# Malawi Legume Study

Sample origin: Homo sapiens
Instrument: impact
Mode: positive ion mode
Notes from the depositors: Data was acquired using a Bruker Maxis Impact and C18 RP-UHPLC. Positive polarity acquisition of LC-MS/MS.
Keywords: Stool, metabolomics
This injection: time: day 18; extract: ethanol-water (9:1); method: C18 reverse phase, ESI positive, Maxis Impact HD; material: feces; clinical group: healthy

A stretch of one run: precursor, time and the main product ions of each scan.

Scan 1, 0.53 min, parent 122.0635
#Ion m/z, height
90.9561, 23
104.0171, 74
113.9546, 23
122.0638, 999

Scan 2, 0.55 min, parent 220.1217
#Ion m/z, height
90.0627, 165
103.0766, 29
107.0542, 32
114.0674, 29
116.0396, 54
122.0633, 999
123.0534, 33
130.0407, 38
130.0724, 62
132.0527, 35
140.0521, 40
140.0729, 96
140.9902, 42
163.0252, 30
173.1297, 50
174.1173, 30
184.0950, 33
198.9616, 43
202.1130, 43
206.9733, 34
213.9846, 48
220.1225, 392

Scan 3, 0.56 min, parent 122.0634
#Ion m/z, height
90.0221, 82
105.0493, 68
105.0750, 74
108.0173, 82
122.0626, 999

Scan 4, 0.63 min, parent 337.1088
#Ion m/z, height
135.0091, 47
149.0142, 58
151.0161, 76
151.0957, 54
178.9703, 54
194.1035, 45
211.0505, 72
218.9983, 56
241.0392, 58
244.0170, 58
257.9661, 49
258.9616, 49
259.0959, 85
261.7366, 63
268.9331, 52
268.9835, 67
281.9088, 49
291.1386, 78
295.2009, 56
312.8943, 54
319.1933, 58
337.1056, 999

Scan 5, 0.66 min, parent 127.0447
#Ion m/z, height
84.9667, 781
98.0007, 111
102.9766, 55
109.0369, 156
127.0437, 999

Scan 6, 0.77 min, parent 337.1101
#Ion m/z, height
135.1768, 60
200.0915, 81
209.8030, 50
218.1463, 72
221.0254, 63
231.0767, 72
289.8781, 97
292.9523, 128
315.0120, 81
318.0514, 56
330.9300, 53
337.1066, 999

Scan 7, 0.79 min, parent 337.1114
#Ion m/z, height
83.0315, 81
129.0565, 81
152.0489, 78
178.0765, 88
185.1702, 98
202.8591, 132
216.9986, 68
225.0228, 68
230.9730, 81
264.9435, 81
272.9847, 149
281.1513, 68
286.8225, 98
289.1010, 88
304.1169, 91
312.9128, 78
314.2108, 68
315.1994, 78
317.1284, 71
329.1921, 68
332.1792, 71
337.1103, 999

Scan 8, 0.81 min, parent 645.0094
#Ion m/z, height
204.9792, 355
231.0579, 474
317.3152, 711
331.9959, 508
332.9458, 355
344.8846, 508
362.9528, 423
392.9948, 372
396.8619, 508
450.9649, 372
464.9137, 542
485.9802, 508
494.9199, 575
517.1028, 406
552.9606, 592
561.8736, 406
566.9373, 406
569.1700, 406
579.2888, 440
586.5328, 592
588.9334, 559
645.0159, 999

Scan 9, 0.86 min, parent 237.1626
#Ion m/z, height
109.1129, 46
121.0697, 89
131.0118, 41
133.0739, 45
136.9586, 40
148.9176, 40
149.0186, 29
149.0681, 277
150.0635, 32
173.9822, 51
177.0440, 40
178.0864, 51
193.0170, 54
195.1189, 40
205.0953, 41
216.1089, 56
220.0844, 30
220.1347, 175
220.8494, 38
221.1388, 81
237.1616, 999

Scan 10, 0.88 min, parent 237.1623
#Ion m/z, height
107.0586, 58
108.0291, 52
121.0741, 177
132.0731, 58
133.0819, 76
149.0644, 468
150.0574, 65
151.0060, 45
154.9380, 47
166.0942, 47
169.9352, 45
191.0260, 38
192.0288, 74
192.1017, 58
205.0058, 52
212.9937, 52
220.1362, 497
220.2216, 56
221.0398, 40
221.1409, 74
232.8688, 56
237.1623, 999

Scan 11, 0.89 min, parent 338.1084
#Ion m/z, height
163.9317, 437
166.9969, 479
176.0965, 395
230.0085, 541
244.0148, 437
245.1196, 395
257.0391, 562
269.0847, 416
284.9322, 500
294.1910, 375
296.8802, 416
313.2014, 999
316.9988, 354
317.1531, 562
317.2018, 395
320.1691, 333
331.2133, 333
336.1820, 541
338.1102, 854

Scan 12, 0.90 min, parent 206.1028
#Ion m/z, height
83.0930, 29
105.0402, 29
116.0524, 27
117.0719, 27
118.0729, 108
119.0740, 23
130.0677, 48
132.0863, 34
141.0634, 25
143.0724, 20
143.9829, 31
144.0831, 80
145.0595, 20
146.0651, 304
149.0206, 30
159.0942, 108
174.9893, 20
188.0252, 32
188.0751, 999
189.0778, 150
190.0758, 21
195.0409, 36
